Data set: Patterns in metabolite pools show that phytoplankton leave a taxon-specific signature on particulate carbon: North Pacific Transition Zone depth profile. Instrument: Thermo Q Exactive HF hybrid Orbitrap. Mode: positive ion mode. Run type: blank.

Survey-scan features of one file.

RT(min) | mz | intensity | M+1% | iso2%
0.07 | 61.040 | 5.1e6 | - | -
0.07 | 231.116 | 2.8e6 | 10 | -
0.07 | 118.065 | 2.3e6 | - | -
0.07 | 74.061 | 1.7e6 | - | -
0.07 | 89.035 | 8.1e5 | - | -
0.07 | 228.069 | 5.8e5 | - | -
0.07 | 100.040 | 5.2e5 | - | -
0.07 | 87.056 | 4.1e5 | - | -
0.07 | 60.045 | 3.8e5 | - | -
0.09 | 113.108 | 1.4e7 | - | -
0.09 | 116.107 | 9.2e6 | - | -
0.09 | 88.076 | 4.9e6 | 4 | -
0.09 | 99.092 | 3.6e6 | - | -
0.09 | 98.097 | 3.3e6 | - | -
0.09 | 96.081 | 2.9e6 | - | -
0.09 | 112.076 | 2.9e6 | - | -
0.09 | 85.077 | 2.9e6 | - | -
0.09 | 130.086 | 2.6e6 | - | -
0.09 | 68.050 | 2.2e6 | - | -
0.09 | 102.092 | 2.0e6 | - | -
0.09 | 100.076 | 9.8e5 | - | -
0.09 | 70.066 | 8.7e5 | - | -
0.09 | 143.118 | 7.8e5 | - | -
0.09 | 171.149 | 7.0e5 | - | -
0.09 | 117.066 | 6.1e5 | - | -
0.09 | 154.134 | 6.0e5 | - | -
0.09 | 172.097 | 6.0e5 | - | -
0.09 | 129.102 | 5.3e5 | - | -
0.09 | 98.061 | 5.2e5 | - | -
0.09 | 71.061 | 3.4e5 | - | -
0.09 | 155.118 | 3.4e5 | - | -
0.09 | 140.119 | 3.0e5 | - | -
0.09 | 69.045 | 3.0e5 | - | -
0.09 | 82.066 | 3.0e5 | - | -
0.09 | 169.097 | 2.8e5 | - | -
0.09 | 158.118 | 2.7e5 | - | -
0.09 | 141.102 | 2.7e5 | - | -
0.09 | 145.134 | 2.5e5 | - | -
0.09 | 130.967 | 2.4e5 | - | -
0.09 | 141.066 | 2.4e5 | - | -
0.09 | 142.123 | 2.4e5 | - | -
0.09 | 128.071 | 2.4e5 | - | -
0.09 | 126.091 | 2.4e5 | - | -
0.10 | 74.097 | 2.6e8 | 0 | -
0.10 | 125.108 | 7.6e7 | - | -
0.10 | 72.081 | 6.6e7 | 4 | -
0.10 | 139.123 | 4.6e7 | - | -
0.10 | 111.092 | 2.7e7 | 6 | -
0.10 | 97.077 | 1.4e7 | - | -
0.10 | 75.100 | 1.2e7 | - | -
0.10 | 102.128 | 5.9e6 | 7 | -
0.10 | 114.092 | 4.2e6 | 6 | -
0.10 | 100.113 | 3.1e6 | - | -
0.10 | 101.108 | 2.2e6 | - | -
0.10 | 118.123 | 5.7e5 | - | -
0.10 | 80.050 | 5.5e5 | - | -
0.10 | 86.097 | 5.3e5 | - | -
0.10 | 167.118 | 4.6e5 | - | -
0.10 | 222.160 | 4.2e5 | - | -
0.10 | 189.091 | 3.0e5 | - | -
0.10 | 156.991 | 2.7e5 | - | -
0.10 | 160.097 | 2.5e5 | - | -
0.10 | 173.201 | 2.5e5 | - | -
0.10 | 60.082 | 2.5e5 | - | -
0.12 | 168.069 | 3.2e6 | 6 | 4
0.12 | 307.097 | 9.9e5 | - | -
0.12 | 132.138 | 9.7e5 | - | -
0.12 | 110.060 | 2.8e5 | - | -
0.16 | 324.077 | 1.7e6 | 7 | -
0.16 | 167.154 | 1.1e6 | 11 | -
0.16 | 397.166 | 1.0e6 | 9 | -
0.16 | 270.148 | 8.3e5 | 10 | -
0.16 | 369.135 | 8.2e5 | 8 | -
0.16 | 177.045 | 2.5e5 | - | -
0.18 | 149.014 | 1.3e6 | 5 | 42
0.22 | 94.066 | 9.6e5 | 8 | -
0.24 | 341.104 | 1.6e6 | 7 | -
0.24 | 257.153 | 1.4e6 | 11 | -
0.24 | 284.197 | 4.5e5 | 18 | -
0.24 | 194.085 | 4.0e5 | - | -
0.24 | 207.018 | 2.9e5 | - | -
0.24 | 398.994 | 2.6e5 | - | -
0.25 | 296.046 | 7.6e6 | 4 | -
0.25 | 428.276 | 1.2e6 | 23 | 4
0.25 | 269.035 | 6.7e5 | - | -
0.96 | 61.040 | 4.7e5 | - | -
1.02 | 84.064 | 4.5e5 | - | -
1.04 | 92.037 | 3.2e5 | - | -
1.10 | 88.076 | 5.5e5 | - | -
1.14 | 445.165 | 6.0e5 | 17 | -
1.14 | 338.342 | 3.3e5 | - | -
1.14 | 282.279 | 2.4e5 | - | -
1.31 | 111.056 | 3.8e5 | 7 | -
1.42 | 565.356 | 3.1e5 | - | -
1.46 | 312.041 | 6.1e5 | 7 | -
1.54 | 435.411 | 1.8e6 | - | -
1.54 | 436.418 | 1.5e6 | 31 | 5
1.54 | 436.342 | 3.8e5 | 26 | -
1.55 | 391.284 | 8.3e5 | 29 | -
1.55 | 149.023 | 3.5e5 | - | -
1.55 | 453.421 | 2.9e5 | 30 | -
1.55 | 332.263 | 2.9e5 | 27 | -
1.57 | 325.238 | 5.1e5 | 19 | 14
1.57 | 326.271 | 4.8e5 | - | -
1.57 | 327.277 | 4.5e5 | 31 | -
1.57 | 383.295 | 4.4e5 | 21 | -
1.57 | 322.243 | 3.9e5 | - | -
1.57 | 311.282 | 3.6e5 | 36 | -
1.57 | 427.322 | 3.0e5 | 24 | -
1.57 | 411.327 | 3.0e5 | 22 | -
1.57 | 348.258 | 2.6e5 | 26 | -
1.57 | 378.309 | 2.5e5 | 26 | -
1.59 | 306.248 | 4.2e5 | 29 | -
1.59 | 415.285 | 3.2e5 | 23 | -
1.59 | 394.304 | 3.0e5 | 34 | -
1.59 | 422.335 | 2.7e5 | 36 | -
1.59 | 390.345 | 2.5e5 | 34 | -
1.59 | 378.264 | 2.4e5 | 24 | -
1.60 | 399.290 | 3.4e5 | 21 | -
1.60 | 349.274 | 3.1e5 | 21 | -
1.60 | 277.180 | 2.4e5 | 20 | -
1.62 | 385.311 | 3.3e5 | 25 | -
1.62 | 357.280 | 3.0e5 | 21 | -
1.62 | 367.285 | 2.9e5 | 25 | -
1.62 | 389.270 | 2.4e5 | 25 | -
1.63 | 401.306 | 2.5e5 | 37 | -
1.65 | 321.243 | 3.4e5 | - | -
1.69 | 339.253 | 5.6e5 | 23 | -
1.71 | 358.259 | 2.8e5 | - | -
1.72 | 228.196 | 2.4e5 | - | -
1.77 | 163.133 | 7.1e5 | - | -
1.85 | 172.133 | 3.2e5 | - | -
1.86 | 286.157 | 3.3e5 | - | -
1.86 | 99.092 | 2.5e5 | - | -
1.88 | 432.281 | 2.6e5 | - | -
1.91 | 190.032 | 1.6e6 | 12 | 4
1.91 | 207.059 | 9.4e5 | 11 | -
1.91 | 241.118 | 5.4e5 | - | -
1.91 | 388.254 | 3.9e5 | 18 | -
1.91 | 135.102 | 2.5e5 | - | -
1.94 | 344.228 | 5.4e5 | 17 | -
2.00 | 300.202 | 6.2e5 | 12 | -
2.03 | 244.191 | 1.1e6 | 15 | -
2.03 | 226.180 | 1.1e6 | 14 | -
2.03 | 289.249 | 2.7e5 | 13 | -
2.05 | 123.092 | 2.4e5 | - | -
2.06 | 239.149 | 7.8e5 | 13 | -
2.06 | 256.176 | 3.8e5 | - | -
2.14 | 445.165 | 4.2e5 | 21 | -
2.14 | 324.846 | 4.0e5 | - | -
2.14 | 322.848 | 2.8e5 | - | -
2.14 | 226.144 | 2.6e5 | - | -
2.14 | 385.111 | 2.6e5 | - | -
2.15 | 114.092 | 3.6e6 | 6 | -
2.15 | 195.123 | 2.8e6 | 10 | -
2.15 | 212.149 | 5.4e5 | - | -
2.15 | 195.069 | 3.8e5 | - | -
2.19 | 212.165 | 3.5e5 | - | -
2.19 | 230.175 | 2.8e5 | - | -
2.20 | 183.102 | 4.6e5 | 11 | -
2.22 | 165.091 | 3.0e5 | - | -
2.22 | 119.086 | 2.4e5 | - | -
2.23 | 182.118 | 2.9e6 | 10 | -
2.23 | 202.180 | 4.1e5 | 10 | -
2.23 | 227.176 | 3.8e5 | - | -
2.25 | 210.160 | 2.8e5 | - | -
2.26 | 151.097 | 3.1e6 | - | -
2.26 | 132.102 | 2.2e6 | 7 | -
2.26 | 168.123 | 1.9e6 | - | -
2.26 | 100.076 | 1.3e6 | - | -
2.26 | 274.129 | 5.8e5 | - | -
2.26 | 166.098 | 4.2e5 | - | -
2.26 | 130.086 | 3.5e5 | - | -
2.26 | 198.149 | 3.4e5 | - | -
2.26 | 136.062 | 2.8e5 | - | -
2.26 | 91.055 | 2.4e5 | - | -
2.28 | 124.087 | 6.7e6 | 6 | 1
2.28 | 125.082 | 1.8e6 | 4 | 22
2.28 | 98.072 | 1.2e6 | - | -
2.28 | 153.074 | 1.1e6 | 9 | -
2.28 | 239.139 | 9.5e5 | 13 | -
2.28 | 165.114 | 8.5e5 | - | -
2.28 | 247.167 | 6.3e5 | - | -
2.28 | 185.100 | 4.4e5 | - | -
2.28 | 200.165 | 2.5e5 | - | -
2.29 | 200.128 | 6.3e5 | 11 | -
2.29 | 111.056 | 5.4e5 | - | -
2.29 | 228.123 | 3.3e5 | - | -
2.29 | 315.301 | 2.6e5 | 24 | -
2.31 | 101.071 | 3.7e6 | 5 | -
2.31 | 112.087 | 3.4e6 | 5 | -
2.31 | 126.066 | 1.5e6 | 6 | -
2.31 | 104.071 | 9.6e5 | - | -
2.31 | 110.072 | 8.2e5 | 5 | -
2.31 | 109.076 | 6.2e5 | 8 | 7
2.31 | 126.103 | 4.6e5 | - | -
2.31 | 225.207 | 2.6e5 | 14 | -
2.32 | 95.061 | 6.9e6 | 6 | -
2.32 | 125.071 | 1.7e6 | 7 | 5
2.32 | 113.071 | 4.3e5 | - | -
